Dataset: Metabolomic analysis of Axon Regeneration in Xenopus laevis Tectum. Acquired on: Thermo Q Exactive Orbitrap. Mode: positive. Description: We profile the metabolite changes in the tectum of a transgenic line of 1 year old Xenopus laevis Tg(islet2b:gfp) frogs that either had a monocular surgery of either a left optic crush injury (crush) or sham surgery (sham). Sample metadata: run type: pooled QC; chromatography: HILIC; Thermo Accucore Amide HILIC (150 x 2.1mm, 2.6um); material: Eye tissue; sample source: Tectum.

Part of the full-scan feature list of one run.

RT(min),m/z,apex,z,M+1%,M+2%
0.52,122.0710,3.5e4,-,-,-
0.53,119.1258,5.2e4,-,-,-
0.53,536.3628,4.0e4,-,-,-
0.53,753.5155,3.4e4,-,-,-
0.53,507.3255,3.0e4,-,-,-
0.55,284.3234,2.1e5,-,-,-
0.55,104.1088,1.3e5,-,-,-
0.55,760.5814,6.3e4,-,-,-
0.55,258.3055,5.8e4,-,-,-
0.55,365.1556,5.6e4,-,-,-
0.55,602.2343,5.3e4,-,-,-
0.55,550.6262,4.8e4,-,-,-
0.55,352.2517,4.1e4,-,-,-
0.55,70.0486,2.8e4,-,-,-
0.57,743.4505,4.5e4,-,-,-
0.57,115.0946,4.1e4,-,-,-
0.59,228.2313,9.8e4,-,-,-
0.59,131.1620,5.9e4,-,-,-
0.59,272.1845,4.1e4,-,-,-
0.59,121.0161,3.8e4,-,-,-
0.59,142.1222,3.6e4,-,-,-
0.59,310.2210,2.8e4,-,-,-
0.59,174.1482,2.5e4,-,-,-
0.64,736.5397,3.3e5,1,47,-
0.64,100.0395,2.6e5,-,-,-
0.64,164.1428,4.7e4,-,-,-
0.66,284.3218,2.1e5,-,-,-
0.66,306.3053,8.0e4,-,-,-
0.66,278.0799,7.4e4,-,-,-
0.66,279.0838,6.9e4,-,-,-
0.66,195.1485,6.5e4,-,-,-
0.66,226.1276,6.4e4,-,-,-
0.66,208.1688,5.1e4,-,-,-
0.66,183.1931,4.8e4,-,-,-
0.66,647.4557,3.9e4,-,-,-
0.67,469.3405,1.6e5,-,-,-
0.67,467.3249,6.5e4,-,-,-
0.67,435.2684,5.9e4,-,-,-
0.67,272.2573,5.5e4,-,-,-
0.69,449.3468,2.9e5,-,-,-
